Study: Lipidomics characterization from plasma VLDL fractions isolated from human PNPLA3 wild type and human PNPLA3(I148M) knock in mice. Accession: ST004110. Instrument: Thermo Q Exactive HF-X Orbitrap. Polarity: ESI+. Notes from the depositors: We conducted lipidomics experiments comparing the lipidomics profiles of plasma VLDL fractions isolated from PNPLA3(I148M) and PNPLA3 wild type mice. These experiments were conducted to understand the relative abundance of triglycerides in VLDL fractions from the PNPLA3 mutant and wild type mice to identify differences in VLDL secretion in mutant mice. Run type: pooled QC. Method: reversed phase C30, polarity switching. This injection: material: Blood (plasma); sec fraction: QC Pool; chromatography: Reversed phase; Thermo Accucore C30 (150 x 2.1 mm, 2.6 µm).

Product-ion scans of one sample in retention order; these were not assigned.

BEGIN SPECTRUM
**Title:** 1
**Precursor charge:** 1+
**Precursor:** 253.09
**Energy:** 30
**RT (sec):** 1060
# Product m/z,Int.
50.68,656
54.22,752
65.55,810
65.59,752
65.59,972
68.23,760
68.28,999
68.36,727
71.17,841
74.19,832
88.77,863
99.51,695
102.10,966
108.77,818
118.04,803
119.89,808
157.27,792
223.03,884
223.08,815
END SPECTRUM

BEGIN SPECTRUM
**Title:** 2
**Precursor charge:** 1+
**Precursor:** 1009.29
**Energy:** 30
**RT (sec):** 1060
# Product m/z,Int.
70.94,332
74.19,311
80.74,306
122.31,325
170.38,363
211.37,429
213.76,339
224.92,999
261.53,355
264.29,376
281.08,465
301.48,399
349.30,341
437.64,368
485.13,354
565.96,366
END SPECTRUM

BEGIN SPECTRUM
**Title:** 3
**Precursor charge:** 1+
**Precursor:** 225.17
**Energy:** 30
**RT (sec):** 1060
# Product m/z,Int.
54.61,695
58.22,792
62.88,724
63.02,686
65.40,922
65.56,999
65.56,818
71.05,886
71.40,715
74.19,646
84.74,779
86.70,803
96.44,844
102.16,935
121.52,925
137.45,794
162.86,735
173.87,872
183.97,761
194.80,838
206.53,759
END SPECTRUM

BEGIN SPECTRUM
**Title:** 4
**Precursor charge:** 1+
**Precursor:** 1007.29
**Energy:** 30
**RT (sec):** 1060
# Product m/z,Int.
72.19,315
89.79,291
107.39,342
107.58,330
165.10,360
182.51,336
189.77,349
224.28,999
340.58,323
373.37,339
408.13,322
423.41,357
437.98,352
453.72,432
653.60,376
881.10,428
946.47,329
END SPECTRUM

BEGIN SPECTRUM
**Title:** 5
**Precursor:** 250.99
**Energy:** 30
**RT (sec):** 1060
# Product m/z,Int.
54.07,390
56.89,402
58.71,417
59.39,431
63.48,469
68.74,493
68.75,458
80.14,423
91.07,460
108.36,475
143.81,447
175.96,477
204.91,460
207.28,478
224.27,999
END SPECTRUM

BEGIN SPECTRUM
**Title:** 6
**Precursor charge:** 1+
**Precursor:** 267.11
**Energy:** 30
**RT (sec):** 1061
# Product m/z,Int.
51.43,300
51.53,321
59.81,293
63.01,354
64.57,236
65.33,309
65.52,301
71.12,365
74.45,299
75.62,290
90.77,283
106.83,292
115.36,273
179.25,292
222.91,336
224.77,999
END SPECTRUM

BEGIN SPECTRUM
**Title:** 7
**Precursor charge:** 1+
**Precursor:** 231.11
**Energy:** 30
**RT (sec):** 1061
# Product m/z,Int.
50.62,533
54.51,577
62.19,620
62.83,583
65.42,541
65.45,582
68.12,566
70.82,549
73.54,552
77.19,552
78.81,556
81.84,544
82.43,553
117.22,557
139.08,569
152.72,600
219.21,584
225.60,999
END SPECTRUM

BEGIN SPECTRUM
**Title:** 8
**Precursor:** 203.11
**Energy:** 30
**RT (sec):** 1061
# Product m/z,Int.
53.39,779
54.04,752
54.30,717
55.85,944
68.08,814
71.06,801
74.03,906
88.19,910
90.95,839
92.65,857
95.40,738
109.06,999
119.45,798
119.50,799
138.87,728
145.18,845
151.19,859
176.03,844
191.85,733
END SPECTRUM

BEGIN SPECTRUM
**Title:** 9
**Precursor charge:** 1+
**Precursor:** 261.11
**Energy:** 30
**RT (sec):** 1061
# Product m/z,Int.
50.85,216
54.53,191
58.28,173
59.01,178
61.78,185
62.48,214
62.87,193
62.95,215
65.41,214
65.47,166
68.04,198
73.97,221
80.75,216
92.06,186
92.63,175
190.62,198
222.52,999
END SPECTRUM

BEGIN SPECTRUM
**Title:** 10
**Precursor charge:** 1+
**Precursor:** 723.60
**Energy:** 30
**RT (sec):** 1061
# Product m/z,Int.
55.77,316
62.53,413
62.83,342
68.06,391
68.27,326
70.93,342
73.98,331
96.03,370
117.70,343
130.81,361
150.31,371
177.14,334
179.72,374
222.89,999
222.90,682
238.88,386
280.57,438
294.08,428
301.48,431
356.55,344
388.68,393
559.99,366
END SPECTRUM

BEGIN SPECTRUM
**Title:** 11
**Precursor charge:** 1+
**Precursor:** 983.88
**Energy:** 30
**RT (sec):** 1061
# Product m/z,Int.
68.09,182
71.18,197
80.75,177
80.86,225
122.14,208
141.85,204
180.44,199
191.51,288
211.22,211
221.09,719
221.10,999
232.92,221
241.96,193
294.30,237
301.49,580
331.89,226
501.96,199
803.79,245
END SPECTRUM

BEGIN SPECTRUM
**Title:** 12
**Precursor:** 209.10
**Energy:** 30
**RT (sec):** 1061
# Product m/z,Int.
63.43,855
63.43,999
63.45,871
63.46,910
63.48,716
65.97,705
65.97,756
71.58,826
81.45,930
89.23,751
93.59,769
183.97,735
END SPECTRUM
